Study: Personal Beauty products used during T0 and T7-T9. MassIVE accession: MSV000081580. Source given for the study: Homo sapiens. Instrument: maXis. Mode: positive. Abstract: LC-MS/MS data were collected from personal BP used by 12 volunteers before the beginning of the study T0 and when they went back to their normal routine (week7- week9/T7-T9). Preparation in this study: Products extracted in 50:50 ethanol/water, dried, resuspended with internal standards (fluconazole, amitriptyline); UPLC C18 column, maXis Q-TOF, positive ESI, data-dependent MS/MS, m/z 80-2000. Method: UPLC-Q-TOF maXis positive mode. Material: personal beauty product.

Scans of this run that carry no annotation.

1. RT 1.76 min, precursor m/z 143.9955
84.961 100
97.030 27
111.041 27
125.098 40
126.948 27

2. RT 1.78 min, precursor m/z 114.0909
104.031 71
114.090 100

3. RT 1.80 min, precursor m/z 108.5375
97.514 30
98.512 100
98.575 4
98.624 10

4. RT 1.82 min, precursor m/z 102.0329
79.016 32
81.931 19
88.023 100
88.095 20
97.027 71
98.039 12
100.035 29

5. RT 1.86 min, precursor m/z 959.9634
506.878 19
544.841 23
571.089 17
625.815 19
652.948 17
666.854 19
689.007 18
734.787 23
767.381 21
899.245 18
912.426 18
940.989 24
957.231 21
959.967 100

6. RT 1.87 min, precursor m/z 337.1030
151.091 89
212.836 98
238.092 54
278.944 94
318.980 67
319.286 100
321.278 57
333.362 100

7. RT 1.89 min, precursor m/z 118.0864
102.051 19
118.086 100

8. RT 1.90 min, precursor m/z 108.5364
97.514 32
98.511 100

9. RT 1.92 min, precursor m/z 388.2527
114.921 90
133.088 100
192.942 75
221.135 66
242.186 69
254.139 73
268.265 75
294.921 95
331.213 49
331.249 51
371.222 63
373.258 64
385.165 92
386.360 47

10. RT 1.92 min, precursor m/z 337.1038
144.996 28
151.104 43
177.001 38
188.964 26
230.877 33
234.961 40
239.231 26
273.904 24
275.149 25
313.156 23
318.923 32
320.288 27
328.210 35
337.108 100

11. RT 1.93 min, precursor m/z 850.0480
176.003 40
228.912 35
297.933 38
299.063 33
299.934 34
319.922 41
377.004 32
480.820 37
492.692 47
565.970 45
655.963 38
707.429 34
808.017 100
850.048 93

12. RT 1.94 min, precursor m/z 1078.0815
154.094 9
155.098 11
157.084 100
157.132 14
158.086 20
266.214 7
587.433 14
632.817 8
654.753 9
884.959 9
922.023 7
926.229 6
955.202 8
1036.125 10

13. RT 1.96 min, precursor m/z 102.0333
83.049 100
84.957 42
87.988 66
88.023 77
88.085 52
97.030 81

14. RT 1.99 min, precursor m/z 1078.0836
145.168 17
157.083 100
158.959 12
202.190 7
340.816 9
527.123 9
586.995 11
673.942 8
772.954 11
895.012 7
943.981 9
994.611 8
1015.503 7
1056.937 8

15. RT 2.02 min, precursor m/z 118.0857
90.433 3
118.085 100

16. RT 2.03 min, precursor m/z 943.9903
388.956 5
537.922 12
544.113 7
609.723 7
643.988 6
671.076 7
677.968 6
746.989 10
759.198 8
818.427 8
873.994 8
901.453 7
906.168 7
943.993 100

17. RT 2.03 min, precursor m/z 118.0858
99.946 20
118.085 100

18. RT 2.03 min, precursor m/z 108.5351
87.003 43
96.006 14
97.510 46
98.511 100

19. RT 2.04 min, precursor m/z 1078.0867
157.085 100
158.089 21
159.090 36
227.054 20
389.332 15
513.875 16
563.698 19
783.647 17
789.998 13
827.141 17
932.927 13
943.980 27
972.323 12
1044.692 13

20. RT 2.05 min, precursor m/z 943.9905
320.862 26
431.047 37
464.938 18
509.011 22
532.876 25
559.068 21
560.950 19
571.090 23
607.291 31
622.032 19
668.982 23
842.748 29
847.742 32
943.990 100

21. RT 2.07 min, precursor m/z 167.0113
84.960 36
121.967 40
126.049 49
126.952 58
151.096 100
154.972 35
167.012 51

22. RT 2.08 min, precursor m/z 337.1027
90.097 11
151.098 33
177.113 43
178.172 31
269.079 31
272.875 26
304.197 4
313.184 30
319.295 25
320.872 35
337.104 100

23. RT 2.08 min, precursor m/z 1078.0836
132.983 8
157.082 100
158.085 10
247.102 11
326.265 8
578.840 6
707.112 6
716.952 12
753.125 10
790.305 6
884.415 8
900.074 6
926.145 6
961.955 7

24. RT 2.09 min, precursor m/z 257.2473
133.083 32
189.046 29
202.982 32
235.998 34
236.876 24
239.228 32
240.155 32
240.241 38
246.927 34
257.248 100

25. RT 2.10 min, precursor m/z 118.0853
118.036 30
118.086 100
118.315 5

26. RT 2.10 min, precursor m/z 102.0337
79.020 100
88.022 66
97.028 92
97.041 57

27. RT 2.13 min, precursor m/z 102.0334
79.018 100
88.021 57
97.027 55
97.055 30

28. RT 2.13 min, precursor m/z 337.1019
125.029 47
143.999 37
151.095 75
232.118 49
286.240 52
297.032 40
303.182 28
309.130 28
319.272 25
334.230 20
337.102 100

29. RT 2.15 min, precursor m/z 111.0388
81.050 11
87.006 85
88.023 84
90.010 75
97.006 29
99.011 84
99.029 57
100.033 100

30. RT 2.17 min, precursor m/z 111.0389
74.977 50
87.003 75
96.008 67
99.016 100

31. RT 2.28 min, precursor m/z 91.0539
88.025 14
88.884 2
89.064 7
91.053 100

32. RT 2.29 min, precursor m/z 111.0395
76.059 42
77.999 43
83.085 38
87.004 48
88.020 37
96.010 44
97.030 100
99.014 53

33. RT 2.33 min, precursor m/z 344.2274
89.061 20
90.061 7
133.084 34
164.075 7
177.113 21
178.117 7
221.134 8
239.149 14
283.178 7
326.991 9
327.203 100
328.206 14
329.211 9
342.271 10

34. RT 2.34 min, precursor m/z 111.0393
87.502 35
88.018 31
90.531 32
98.512 59
99.010 49
99.531 100

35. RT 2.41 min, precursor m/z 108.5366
87.004 100
89.009 70
99.904 33
99.973 19
104.919 37
105.013 98

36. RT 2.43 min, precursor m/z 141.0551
95.083 9
101.004 9
104.972 9
117.965 10
121.973 8
126.024 9
126.979 11
127.033 7
141.054 100

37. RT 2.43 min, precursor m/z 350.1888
151.098 31
196.058 47
237.887 9
251.077 37
307.985 33
311.080 34
321.863 36
324.794 13
334.252 25
348.258 24
350.190 100

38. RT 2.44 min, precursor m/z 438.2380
159.062 24
197.025 23
250.942 20
251.153 25
271.040 14
302.097 32
311.189 5
330.816 9
347.183 21
375.008 19
391.929 18
394.985 21
438.244 100

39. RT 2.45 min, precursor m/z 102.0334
79.015 43
80.038 9
88.022 100
89.019 36
97.029 39
100.027 42

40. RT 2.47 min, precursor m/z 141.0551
83.022 9
100.958 11
106.034 15
116.965 17
126.029 9
128.016 11
141.053 100

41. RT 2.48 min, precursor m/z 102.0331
79.016 53
88.022 100
88.065 8
92.971 5

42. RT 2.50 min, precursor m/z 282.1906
133.083 100
158.932 59
161.135 79
177.114 100
199.205 51
199.856 47
219.141 90
221.138 72
224.932 56
263.055 59
263.126 68
264.133 59
265.166 79
265.248 75

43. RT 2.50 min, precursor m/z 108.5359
87.007 47
96.008 49
97.516 41
98.510 100
98.585 20
98.741 23
99.130 8
106.536 33

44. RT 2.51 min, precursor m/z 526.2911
83.025 38
173.083 40
273.779 34
303.055 30
395.112 30
415.258 39
425.066 30
426.268 38
443.170 34
453.491 40
482.260 34
487.939 46
523.337 34
526.291 100

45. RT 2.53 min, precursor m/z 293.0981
107.070 83
130.993 91
132.063 96
139.942 88
160.060 100
169.192 66
205.101 69
225.932 81
232.927 50
247.097 81
261.815 90
265.006 68
272.705 94
275.254 74

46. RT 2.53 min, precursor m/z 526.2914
173.088 21
306.118 6
306.149 15
327.231 16
331.170 19
373.865 15
391.134 9
415.246 14
423.973 8
432.276 18
436.736 11
486.223 22
524.352 10
526.292 100

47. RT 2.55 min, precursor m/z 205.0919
126.040 17
152.058 18
161.064 22
162.062 19
181.952 13
183.076 27
183.199 6
187.026 16
189.049 10
200.999 14
205.089 100

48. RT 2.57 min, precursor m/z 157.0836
137.985 21
157.083 100

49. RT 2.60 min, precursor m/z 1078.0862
129.053 14
154.092 16
157.083 100
158.085 20
643.211 11
687.026 10
695.477 10
710.642 9
756.976 12
813.112 11
921.202 15
922.037 12
1029.130 14
1067.977 13

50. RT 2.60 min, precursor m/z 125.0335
103.899 89
105.942 100
106.988 62
125.031 65

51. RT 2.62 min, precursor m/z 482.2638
173.900 24
209.074 18
250.958 15
257.018 19
332.187 20
396.227 12
397.237 20
409.011 12
421.227 20
443.041 19
455.895 28
475.412 15
480.070 14
482.267 100

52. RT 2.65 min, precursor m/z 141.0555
82.025 25
83.034 31
86.962 39
117.967 42
126.031 35
130.993 12
141.052 100

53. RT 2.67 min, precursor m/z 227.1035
96.086 10
113.093 11
133.100 9
139.057 12
141.962 11
151.034 12
161.063 19
163.094 10
183.078 11
185.030 8
205.088 22
207.061 9
225.061 10
227.102 100

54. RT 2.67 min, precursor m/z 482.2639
101.060 37
178.040 25
291.979 33
321.068 29
321.795 30
326.940 41
363.328 30
376.009 28
393.469 37
421.210 33
442.848 33
462.314 32
463.922 30
482.264 100

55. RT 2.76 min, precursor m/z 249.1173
119.079 7
129.053 8
138.046 13
161.062 8
183.078 12
189.038 8
190.994 8
206.096 10
218.133 7
227.104 11
233.079 9
233.115 6
234.069 6
249.118 100

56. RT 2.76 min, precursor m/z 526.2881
175.084 18
213.109 24
304.923 18
337.214 15
347.094 19
350.190 24
398.251 17
400.886 20
481.252 23
493.324 20
496.087 13
523.414 13
524.092 24
526.294 100

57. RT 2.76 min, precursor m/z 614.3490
306.052 26
355.118 29
360.220 27
388.195 29
404.828 26
410.778 22
431.191 20
446.285 24
481.257 29
481.308 34
485.688 31
523.205 37
612.175 23
614.343 100

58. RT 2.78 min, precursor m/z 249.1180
101.062 7
110.103 7
111.046 9
137.090 11
147.031 14
167.948 10
171.099 12
186.021 8
189.040 11
191.019 10
207.049 12
227.103 15
232.073 24
249.117 100

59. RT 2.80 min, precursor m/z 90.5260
88.024 100

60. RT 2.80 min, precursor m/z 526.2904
126.035 11
244.870 12
281.217 12
297.234 10
306.772 12
384.199 10
401.065 13
410.879 8
481.260 8
507.304 8
523.355 10
523.474 8
524.658 8
526.292 100

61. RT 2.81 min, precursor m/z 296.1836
89.062 81
111.073 91
133.086 100
146.097 66
163.035 64
177.115 53
199.129 70
222.136 53
242.960 62
257.241 39
257.273 44
280.830 55
294.140 52
294.205 65

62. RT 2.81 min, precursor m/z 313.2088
89.058 58
133.086 31
141.001 38
149.055 55
155.093 41
177.114 25
188.108 42
195.124 26
254.957 35
274.171 31
285.893 24
296.179 100
296.685 27
307.173 33

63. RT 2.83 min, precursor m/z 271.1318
119.006 20
157.018 27
157.105 38
196.089 34
207.044 24
218.101 50
227.102 35
233.076 41
240.118 41
250.117 32
251.077 44
252.952 28
255.087 16
271.133 100

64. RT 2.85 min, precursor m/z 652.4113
87.040 37
89.058 45
133.085 100
133.106 50
177.114 44
267.038 37
283.170 37
348.021 34
374.019 31
398.918 42
504.312 31
589.275 32
635.389 43
652.403 92

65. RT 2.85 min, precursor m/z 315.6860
136.932 49
149.061 65
150.063 83
152.023 46
155.098 77
166.087 97
168.110 65
188.099 100
193.107 95
194.974 47
215.078 72
239.031 72
251.080 97
307.194 64

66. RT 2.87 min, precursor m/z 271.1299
89.058 18
144.078 17
163.109 14
183.078 14
185.009 17
189.045 12
213.095 19
227.096 17
228.116 14
229.219 14
240.115 21
249.122 37
250.117 18
271.128 100

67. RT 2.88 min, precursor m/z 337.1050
133.086 38
155.093 35
166.084 62
166.111 36
199.132 45
214.869 34
232.127 38
242.220 31
254.133 31
315.147 36
318.194 51
318.689 39
329.183 39
337.108 100

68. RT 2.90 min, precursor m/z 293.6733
102.069 50
132.074 61
133.063 65
157.047 56
160.057 100
161.069 52
183.075 47
271.133 49
273.102 54
275.143 49
275.275 57
277.194 47
283.171 50
284.142 47

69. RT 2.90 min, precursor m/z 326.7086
88.865 37
89.064 44
107.072 37
177.113 100
183.210 53
199.121 51
221.140 39
243.149 49
265.174 50
267.276 48
285.275 76
309.159 42
318.195 47
318.697 46

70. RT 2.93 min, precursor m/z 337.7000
144.073 59
151.101 50
177.114 66
188.103 59
210.119 100
271.040 58
285.171 64
315.156 49
319.275 63
320.285 48
329.188 90
329.688 53
330.180 52
331.177 62

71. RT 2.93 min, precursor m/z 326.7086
89.061 100
90.061 35
109.106 43
146.094 39
164.106 50
177.116 46
199.123 45
233.039 46
265.170 43
268.265 36
275.146 41
285.292 36
304.128 39
319.197 37

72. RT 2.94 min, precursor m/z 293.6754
132.061 65
133.056 43
133.084 100
144.079 42
160.055 69
175.100 39
176.093 43
177.109 55
179.110 37
197.084 40
217.945 47
233.072 60
271.126 82
285.160 44

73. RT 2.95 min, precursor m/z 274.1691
80.053 27
89.059 73
90.063 22
102.069 44
107.068 25
124.080 100
133.086 88
155.098 25
159.102 20
177.110 33
188.975 31
199.129 39
221.139 30
257.251 44

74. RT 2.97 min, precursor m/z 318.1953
80.056 50
89.059 100
107.068 38
111.073 40
124.081 44
133.085 88
134.088 40
149.057 40
151.096 36
165.103 45
221.135 36
283.050 39
290.995 36
316.659 35

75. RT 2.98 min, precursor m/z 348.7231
89.061 100
101.060 62
131.068 48
133.085 81
151.101 76
164.103 52
166.096 50
199.118 50
221.150 54
237.905 52
243.150 50
255.059 57
316.164 60
319.140 58

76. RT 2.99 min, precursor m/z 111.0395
98.510 100
98.889 28
99.018 56
99.212 35
99.531 83
108.517 48

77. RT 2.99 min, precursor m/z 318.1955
89.058 88
124.079 100
133.087 80
155.098 86
176.093 84
178.111 65
194.910 61
221.137 74
234.989 68
263.109 65
278.995 77
285.161 83
306.699 79
316.159 61

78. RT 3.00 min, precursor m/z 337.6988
89.060 34
102.068 41
133.086 38
133.104 34
177.117 64
210.113 35
221.137 31
233.070 35
318.704 100
319.698 31
323.323 31
327.192 33
329.188 42
329.687 39

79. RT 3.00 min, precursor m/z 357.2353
89.059 93
102.071 61
133.088 87
177.110 100
183.105 53
188.110 54
196.100 52
199.118 53
221.142 52
235.111 55
287.189 53
292.996 52
340.207 63
340.708 77

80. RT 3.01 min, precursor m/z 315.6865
89.063 100
90.064 52
102.069 43
133.087 59
174.073 43
188.098 50
199.123 51
232.145 46
249.068 40
252.093 41
254.152 41
293.139 41
296.680 56
307.168 47

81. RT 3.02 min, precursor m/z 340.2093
89.058 66
102.068 85
107.965 74
133.084 100
175.097 68
177.109 90
186.828 56
199.130 98
219.050 62
219.124 65
221.135 69
264.039 78
303.304 73
331.221 79

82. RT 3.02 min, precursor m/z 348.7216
89.060 77
102.069 53
133.087 52
155.100 48
177.114 100
185.109 43
199.132 59
203.076 46
232.121 55
277.088 44
315.666 53
326.151 92
327.210 51
340.137 57

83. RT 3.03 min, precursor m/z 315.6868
89.059 98
133.087 100
144.075 46
155.103 34
166.090 59
175.095 31
177.113 61
188.104 84
197.106 63
210.115 58
277.094 80
296.689 41
307.174 76
307.682 50

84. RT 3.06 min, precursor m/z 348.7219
108.078 32
124.084 36
133.084 100
134.085 37
177.115 26
185.116 84
221.132 26
231.162 24
279.091 27
312.203 24
318.200 34
340.203 30
340.713 46
347.157 30

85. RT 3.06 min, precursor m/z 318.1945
89.057 53
111.074 40
124.080 41
133.086 100
155.098 47
157.087 32
177.116 37
177.139 47
200.129 45
239.148 39
242.093 33
265.161 36
275.974 33
301.057 37

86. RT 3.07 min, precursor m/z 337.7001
89.058 65
133.083 66
144.075 42
164.105 49
178.114 47
189.040 51
210.113 42
218.103 47
233.067 41
259.091 39
318.702 50
329.188 41
329.691 100
337.696 51

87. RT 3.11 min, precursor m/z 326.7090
80.051 21
89.058 97
102.072 17
133.086 100
133.113 16
146.092 25
155.097 47
164.107 17
175.094 26
177.109 45
199.127 29
221.141 47
243.165 16
318.195 44

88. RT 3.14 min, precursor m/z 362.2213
81.883 100
89.058 86
124.077 86
133.086 97
134.090 81
163.073 88
177.112 99
233.079 91
243.155 96
287.176 89
342.164 84
351.202 82
351.706 82
352.211 82

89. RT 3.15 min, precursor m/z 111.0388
77.996 86
88.024 91
96.008 86
97.028 100
98.919 23
99.014 85
99.134 24
108.016 91
111.041 98

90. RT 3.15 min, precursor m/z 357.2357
89.059 52
133.086 85
166.096 36
177.109 52
199.123 43
210.116 48
221.148 48
232.130 73
254.144 55
329.193 44
340.211 100
340.710 78
349.221 62
351.198 47

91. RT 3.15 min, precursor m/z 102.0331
79.016 49
84.962 36
88.025 100
91.029 44
97.027 52
